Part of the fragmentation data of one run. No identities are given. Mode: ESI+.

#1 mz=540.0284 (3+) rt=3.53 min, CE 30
mz,intensity
202.1073,38
284.1864,20
327.2012,20
334.7275,42
335.2303,19
375.7667,21
476.3188,24
485.2857,20
540.0299,100
585.3724,28
717.9589,35
718.4686,39
718.9659,16
868.5519,18

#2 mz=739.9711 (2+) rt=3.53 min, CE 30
mz,intensity
184.0727,100
184.1695,9
246.1337,16
302.5703,9
313.2334,7
317.6695,8
556.3707,10
618.4098,10
739.9758,42

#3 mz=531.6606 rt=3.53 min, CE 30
mz,intensity
104.1068,2
111.0437,1
119.0853,100
120.0885,8
133.0645,12
135.0798,1
473.2628,2

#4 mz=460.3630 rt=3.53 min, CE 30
mz,intensity
57.0374,28
59.0605,47
88.1119,49
111.9821,28
119.0854,100
147.0660,28
245.2349,28
408.5013,32

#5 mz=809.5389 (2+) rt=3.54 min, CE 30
mz,intensity
166.1594,7
184.0730,23
202.1075,12
385.2690,14
517.3558,10
617.9025,12
618.4082,8
658.9446,9
659.4491,7
809.5407,100
868.5557,7
1151.7325,12
1434.9103,18
1435.9148,15

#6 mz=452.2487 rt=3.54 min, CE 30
mz,intensity
59.0605,42
62.9220,33
89.0594,100
97.0649,50
133.0859,98
234.1245,35
239.1482,99

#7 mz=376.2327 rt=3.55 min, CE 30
mz,intensity
88.1120,100
97.0648,79
113.0594,71
161.9185,39
184.0740,46

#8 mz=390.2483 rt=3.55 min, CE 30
mz,intensity
88.1121,100
123.0803,58
149.0233,50
163.0690,39
184.0749,44

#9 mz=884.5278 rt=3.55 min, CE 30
mz,intensity
104.1069,2
124.9997,2
175.1192,1
184.0730,100
185.0771,2
189.0169,1
202.1081,2
375.9425,2
884.5374,2

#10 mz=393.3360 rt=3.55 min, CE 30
mz,intensity
69.0701,37
109.1011,47
127.1117,86
158.0460,36
175.8199,35
184.0740,56
267.2336,43
375.3259,100
393.3358,40

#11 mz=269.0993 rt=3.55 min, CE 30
mz,intensity
95.0851,9
109.1012,14
112.1087,8
121.1014,11
123.1169,11
137.1332,8
269.0993,100

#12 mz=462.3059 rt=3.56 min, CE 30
mz,intensity
85.0650,36
97.0649,40
100.0605,37
102.1274,100
169.0845,40
213.1896,36
378.4271,39

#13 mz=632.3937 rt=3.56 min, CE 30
mz,intensity
70.4289,5
102.1273,100
132.6466,5
184.0729,37
269.6021,6
454.8076,6

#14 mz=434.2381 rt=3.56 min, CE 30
mz,intensity
61.8870,71
74.0963,94
88.1122,98
95.0856,100
97.0648,99
105.0608,67
113.0594,92
169.8338,73

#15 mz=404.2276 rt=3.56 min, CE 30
mz,intensity
88.1120,100
97.0648,34
245.0491,27
274.7770,28
304.0381,32
311.2036,32

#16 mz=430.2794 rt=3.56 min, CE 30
mz,intensity
88.1121,100
97.0648,50
128.9654,31
267.7783,35

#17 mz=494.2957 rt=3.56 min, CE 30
mz,intensity
88.1114,100
121.1525,78
170.1686,73
213.2607,78
329.9827,94

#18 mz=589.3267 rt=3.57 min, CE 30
mz,intensity
72.0661,39
102.0916,52
109.0615,45
119.0851,100
123.1165,49
202.1080,53
211.0877,40
268.2038,39
285.1826,41
426.7690,47

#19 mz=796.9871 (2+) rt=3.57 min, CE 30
mz,intensity
166.1585,12
184.0733,46
184.1691,28
202.1066,16
216.1227,46
285.1803,16
360.1648,10
646.3913,10
646.8948,8
689.9259,12
690.4265,10
746.9412,10
796.9866,100
1295.7704,12

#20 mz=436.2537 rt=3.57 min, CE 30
mz,intensity
52.5539,100
53.1264,77
61.9215,90
65.5530,80
69.1119,97
80.7769,81
97.0649,90
233.4286,84

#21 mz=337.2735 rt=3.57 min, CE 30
mz,intensity
69.0695,73
74.9850,55
97.1011,80
109.1007,100
111.1169,68
123.0803,69
123.1168,98
167.1434,60
200.0761,62
337.2687,76

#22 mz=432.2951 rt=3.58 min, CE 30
mz,intensity
88.1120,100
119.0853,38
255.7581,24
284.8208,26

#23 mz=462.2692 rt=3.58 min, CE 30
mz,intensity
83.0858,62
88.1123,100
99.0437,73
99.0799,88
102.1270,67
213.1666,62

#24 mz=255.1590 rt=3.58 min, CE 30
mz,intensity
97.0656,75
111.0433,89
154.0980,81
191.1064,100
195.1360,86
213.8595,83
231.1973,97

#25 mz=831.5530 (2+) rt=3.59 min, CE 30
mz,intensity
159.0498,2
166.1595,2
184.0419,3
184.0732,100
184.1689,12
185.0769,3
285.1818,3
385.2742,2
517.3573,2
639.9202,2
680.9556,7
831.5552,22
1478.9286,3
1479.9338,4

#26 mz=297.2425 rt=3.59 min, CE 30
mz,intensity
96.9608,50
109.1011,90
121.1015,58
123.1170,52
139.1122,46
151.1469,44
279.2339,86
291.8954,59
297.2397,100

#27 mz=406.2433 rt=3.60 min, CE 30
mz,intensity
88.1123,100
102.0911,51
109.1009,41
123.1170,49
157.9087,54
338.2444,50

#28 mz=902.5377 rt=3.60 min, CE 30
mz,intensity
104.1071,2
125.0005,1
184.0730,100
185.0771,2
526.1059,1

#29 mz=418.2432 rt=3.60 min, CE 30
mz,intensity
59.0602,52
88.1119,100
121.1005,39
257.9664,40

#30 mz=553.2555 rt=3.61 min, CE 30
mz,intensity
59.0604,42
102.1282,24
103.8940,27
251.1863,25
322.2209,24
327.2894,31
383.3715,23
553.2587,100

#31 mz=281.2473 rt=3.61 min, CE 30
mz,intensity
104.9923,100
107.0853,36
149.0243,51
151.0285,39

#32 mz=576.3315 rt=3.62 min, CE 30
mz,intensity
88.1125,5
119.0852,100
133.0650,18
263.1292,12

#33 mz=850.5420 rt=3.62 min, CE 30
mz,intensity
104.1070,2
123.1168,4
125.0001,2
166.1586,3
184.0731,100
184.0946,2
185.0767,4
202.1074,15
324.2155,2
367.2621,2
485.2845,13
650.4360,3
768.4629,31
850.5411,49

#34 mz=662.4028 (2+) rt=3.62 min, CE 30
mz,intensity
184.0731,100
185.0765,1
216.1227,4
555.3452,2
662.4081,11

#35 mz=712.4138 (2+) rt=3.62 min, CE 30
mz,intensity
159.0659,9
166.1590,9
184.0731,100
202.1078,15
216.1229,64
284.1848,8
285.1823,9
298.2011,15
360.1654,9
463.7687,11
605.3527,18
605.8556,11
712.4150,47
1126.6165,14

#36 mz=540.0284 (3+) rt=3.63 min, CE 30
mz,intensity
184.1697,23
202.1074,32
284.1846,20
334.7275,64
335.2301,30
375.7669,29
476.3183,33
476.8178,22
485.2871,19
540.0301,100
585.3731,29
717.9578,22
718.4589,35
868.5555,24

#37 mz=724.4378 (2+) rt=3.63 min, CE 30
mz,intensity
184.0731,100
202.1072,33
216.1227,96
284.1850,20
298.2007,18
476.3186,23
485.2845,18
517.3550,25
617.9042,27
618.4064,22
725.9687,22
1151.7258,27
1265.7582,32
1266.7656,22

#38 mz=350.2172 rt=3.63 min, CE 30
mz,intensity
58.9895,40
89.0594,59
151.0972,92
184.0732,100
233.7912,44

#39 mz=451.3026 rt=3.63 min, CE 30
mz,intensity
57.1142,24
59.0602,30
62.7659,24
70.8708,18
72.2322,20
73.7662,20
77.3477,19
101.3136,21
109.1013,25
131.4132,22
451.3036,100

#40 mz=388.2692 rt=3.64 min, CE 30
mz,intensity
88.1119,100
112.9679,22
349.9473,24
361.4200,25

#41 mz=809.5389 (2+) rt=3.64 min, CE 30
mz,intensity
166.1588,11
184.0732,26
184.1693,36
202.1072,16
385.2694,19
517.3555,10
617.9056,14
618.4074,10
658.9451,20
659.4463,19
809.5390,100
1151.7300,14
1434.9108,17
1435.9092,16

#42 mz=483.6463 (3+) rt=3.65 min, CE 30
mz,intensity
202.1076,63
216.1223,85
284.1849,25
284.6830,38
334.7285,50
335.2300,26
391.7441,47
392.2463,27
412.2736,39
483.6466,100
485.2857,29
576.3759,25
585.3732,35
633.3852,26

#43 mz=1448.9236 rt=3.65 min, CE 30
mz,intensity
166.1588,10
202.1077,8
216.1227,16
285.1800,8
298.2017,12
385.2682,13
467.3507,8
499.3014,12
581.3770,8
668.4496,8
782.4845,6
951.6204,7
1065.6538,7
1448.9240,100

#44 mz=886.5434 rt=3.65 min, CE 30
mz,intensity
125.0003,1
184.0729,100
185.0767,3
319.1821,1
886.5354,2

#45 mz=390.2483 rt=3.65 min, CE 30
mz,intensity
88.1120,99
149.0230,100
184.0746,64
336.1508,60
337.2373,55

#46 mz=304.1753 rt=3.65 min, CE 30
mz,intensity
55.8812,97
80.6917,82
95.0849,99
127.0756,92
201.5415,99
219.7689,93
267.5203,85
294.5232,100

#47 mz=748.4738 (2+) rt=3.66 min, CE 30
mz,intensity
184.0522,4
184.0732,100
352.0707,2
411.8158,2
698.4393,5
748.4700,7

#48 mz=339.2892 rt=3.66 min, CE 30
mz,intensity
69.0700,53
95.0852,68
109.1011,70
111.0796,50
111.1171,58
121.1013,48
123.1166,100
151.1488,59
321.2811,50

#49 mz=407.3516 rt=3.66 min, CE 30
mz,intensity
92.0620,36
99.0437,44
111.1164,42
123.0799,37
184.0737,57
274.7056,32
389.3386,100
403.9347,31

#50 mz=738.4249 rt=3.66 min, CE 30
mz,intensity
102.1274,100
169.9007,3
184.0730,29
391.2516,2
555.3617,5
576.1749,3

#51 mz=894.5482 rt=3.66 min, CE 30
mz,intensity
125.0005,2
177.8577,2
184.0730,100
185.0774,5
191.9897,2
337.7563,1
424.3510,2
616.6611,2
711.4566,5
835.4498,2
894.5562,4

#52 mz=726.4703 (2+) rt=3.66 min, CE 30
mz,intensity
166.1587,13
184.0730,61
202.1071,24
216.1225,89
217.1261,27
284.1853,15
476.8200,13
477.3184,13
518.3595,13
575.3749,15
618.9099,25
726.4686,100
1153.7229,22
1267.7754,22

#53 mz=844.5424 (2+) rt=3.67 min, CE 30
mz,intensity
166.1592,21
184.0731,60
202.1075,17
216.1231,28
285.1803,11
298.2010,23
312.7134,17
341.2434,13
423.3221,11
485.2863,11
715.9597,11
716.4622,11
844.5418,100
1390.8837,14

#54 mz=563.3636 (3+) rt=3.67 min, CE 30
mz,intensity
202.1070,40
216.1227,50
312.7138,45
313.2165,17
325.7243,14
341.2421,16
454.3067,18
485.2842,22
491.9915,19
492.3246,18
533.3328,15
541.3535,19
563.3634,100
695.9468,16

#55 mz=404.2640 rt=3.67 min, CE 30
mz,intensity
88.1121,100
106.1122,56
160.8880,64
184.0734,91

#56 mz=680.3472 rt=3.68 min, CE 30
mz,intensity
88.9211,4
102.0911,7
184.0731,100
185.0757,7
328.2502,5
405.4913,4
525.1791,17
581.2440,73
637.3055,45
638.3193,6

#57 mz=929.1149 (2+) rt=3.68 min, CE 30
mz,intensity
166.1590,10
184.0731,24
184.1696,21
202.1071,10
341.2419,18
423.3217,10
617.9073,7
658.9479,12
659.4489,7
759.4947,8
778.5227,11
929.1160,100
1434.9099,8
1435.9165,6

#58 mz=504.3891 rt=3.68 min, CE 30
mz,intensity
59.0603,65
83.0855,51
88.1117,100
109.1006,56
123.0815,48
483.9664,42

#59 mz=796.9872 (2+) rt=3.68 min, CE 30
mz,intensity
184.0730,100
185.0783,7
277.3764,4
684.1664,4
737.4238,6
796.9872,10
857.1097,4

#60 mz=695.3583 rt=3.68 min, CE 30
mz,intensity
76.1109,14
102.0914,32
120.1352,16
131.1033,12
184.0736,100
198.1512,14

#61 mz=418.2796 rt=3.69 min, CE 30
mz,intensity
59.0603,43
88.1118,100
168.0749,39
169.0874,38
184.0695,42

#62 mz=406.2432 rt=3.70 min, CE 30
mz,intensity
53.0400,46
88.1116,85
88.9943,44
99.0438,60
140.1659,51
184.0734,100

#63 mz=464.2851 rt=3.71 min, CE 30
mz,intensity
88.1120,35
89.0597,61
109.1007,31
116.9093,32
120.0568,42
123.1167,100
135.1172,41
202.1085,87
284.1813,30
285.1819,38
291.0843,29
312.7149,33
375.4276,34

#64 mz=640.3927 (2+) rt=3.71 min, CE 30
mz,intensity
202.1075,19
216.1227,100
284.1859,11
298.2004,21
391.7432,25
432.7823,20
485.2853,13
533.3325,34
533.8370,16
584.2531,18
640.3991,57
699.4040,12
982.5820,23
983.5831,12

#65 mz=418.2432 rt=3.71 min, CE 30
mz,intensity
74.0966,66
88.1123,100
99.0438,81
107.9136,70
369.8472,66
412.3055,62

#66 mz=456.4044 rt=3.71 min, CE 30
mz,intensity
58.0600,47
58.0853,42
64.0920,47
78.9598,46
88.1120,100
184.0728,54
198.1148,47
391.9645,49
411.1849,52

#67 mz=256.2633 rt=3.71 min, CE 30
mz,intensity
90.9833,10
111.0444,10
229.9620,9
256.2632,100

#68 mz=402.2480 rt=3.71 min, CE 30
mz,intensity
88.1118,100
102.1277,69
123.0808,53
136.0927,54
182.8965,39
184.0729,80

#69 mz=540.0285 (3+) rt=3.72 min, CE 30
mz,intensity
184.1686,19
202.1075,22
327.1993,17
334.7270,58
335.2298,14
375.7642,17
476.3173,31
476.8208,16
485.2853,17
507.0005,15
540.0290,100
585.3730,31
718.4587,15
868.5524,17

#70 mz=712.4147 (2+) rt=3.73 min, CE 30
mz,intensity
184.0730,100
216.1231,6
233.9948,4
287.2475,4
352.3623,4
355.6209,4
529.3541,9
613.0361,4
653.3415,11

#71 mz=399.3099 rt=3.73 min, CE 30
mz,intensity
88.1119,25
97.0648,19
117.0542,53
121.1009,25
265.2508,23
339.2939,27
381.2985,24
399.3045,100

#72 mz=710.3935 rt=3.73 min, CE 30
mz,intensity
136.8113,11
184.0732,100
527.3621,16

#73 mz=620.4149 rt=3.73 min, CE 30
mz,intensity
84.0806,1
86.0962,2
102.0910,2
123.1168,3
140.1432,1
184.0731,100
185.0758,1
202.1071,4
284.1835,1
285.1821,1
312.7130,1
334.7271,1
479.3381,2
485.2794,1

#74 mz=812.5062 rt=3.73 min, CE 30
mz,intensity
86.0960,3
93.0442,1
104.1068,2
184.0519,3
184.0731,100
217.9229,1
395.9933,2
555.1374,2
686.5319,2
756.7444,2
812.5163,4

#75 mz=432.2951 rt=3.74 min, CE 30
mz,intensity
88.1120,100
115.0750,35
119.0856,42
123.0807,30
123.1157,25
129.9895,27

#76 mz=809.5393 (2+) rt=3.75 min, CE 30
mz,intensity
184.0732,13
184.1694,39
202.1072,9
285.1817,9
385.2691,10
517.3560,9
617.9042,14
658.9446,24
659.4474,12
759.4960,14
759.9940,11
809.5392,100
1151.7300,14
1434.9055,9

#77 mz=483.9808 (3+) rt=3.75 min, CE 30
mz,intensity
202.1071,74
216.1225,100
284.1845,37
284.6839,82
285.1829,62
334.7275,78
335.2306,40
391.7442,58
412.2721,57
412.6068,33
483.9803,98
576.3701,34
585.3778,39
699.4076,32

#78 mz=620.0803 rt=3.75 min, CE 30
mz,intensity
81.0692,1
84.0803,2
86.0961,2
102.0913,1
123.1165,2
140.1427,1
184.0731,100
202.1067,2
285.1823,2
312.7145,1
341.2464,1
479.3413,1
485.2840,1

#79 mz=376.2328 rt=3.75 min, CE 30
mz,intensity
88.1122,100
99.0437,78
115.0750,52
123.0807,51
184.0734,78

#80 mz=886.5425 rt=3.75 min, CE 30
mz,intensity
93.9456,1
104.1073,1
124.9995,3
184.0731,100
185.0768,3
186.1932,1
208.7684,1
886.5483,2

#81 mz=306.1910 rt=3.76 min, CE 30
mz,intensity
99.0436,68
113.0594,100
141.8871,55
142.0993,54
195.9687,56
202.9921,52

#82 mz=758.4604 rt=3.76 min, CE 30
mz,intensity
85.0453,3
86.0964,3
118.0621,2
184.0519,5
184.0730,100
185.0768,4
253.1091,3
437.9902,3
575.3869,5
699.3933,4
709.6701,3
758.4648,3

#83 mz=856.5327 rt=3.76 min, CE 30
mz,intensity
125.0006,2
184.0730,100
185.0761,2
673.4468,1
856.5430,3

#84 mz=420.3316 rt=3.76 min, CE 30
mz,intensity
88.1121,68
120.9915,49
171.1380,71
184.0738,100
235.1044,47

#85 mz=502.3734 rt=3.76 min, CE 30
mz,intensity
88.1121,100
123.0809,54
390.1334,56
502.3800,79

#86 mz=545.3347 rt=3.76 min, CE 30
mz,intensity
59.0605,56
144.1017,71
396.4032,57
509.3629,100

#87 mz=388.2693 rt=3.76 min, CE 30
mz,intensity
52.9289,26
52.9970,26
53.2298,27
58.6118,24
88.1120,100
101.1554,29

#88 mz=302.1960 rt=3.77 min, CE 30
mz,intensity
302.3032,100

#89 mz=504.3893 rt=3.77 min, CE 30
mz,intensity
59.0604,98
88.1117,100
217.7654,47
385.4264,47

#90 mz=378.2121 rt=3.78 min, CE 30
mz,intensity
50.0548,38
57.0334,61
89.0597,47
97.0645,75
99.0438,86
101.0596,60
111.0799,45
130.0461,41
184.0732,100
197.1633,35

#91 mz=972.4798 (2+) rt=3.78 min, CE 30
mz,intensity
184.0735,39
548.5091,20
581.2469,79
637.3029,100
1469.2051,22

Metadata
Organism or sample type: Caenorhabditis elegans
Acquired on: Thermo Orbitrap ID-X Tribrid
Study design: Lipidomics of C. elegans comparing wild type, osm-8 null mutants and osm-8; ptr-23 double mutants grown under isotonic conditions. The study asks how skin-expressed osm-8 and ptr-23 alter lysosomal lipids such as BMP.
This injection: method: positive mode lipidomics, C18; material: whole worms (day 1 adults); medium: NGM plates with OP50, 51 mM NaCl; genotype: osm-8(dr170) mutant; time: day 1 adult
Title: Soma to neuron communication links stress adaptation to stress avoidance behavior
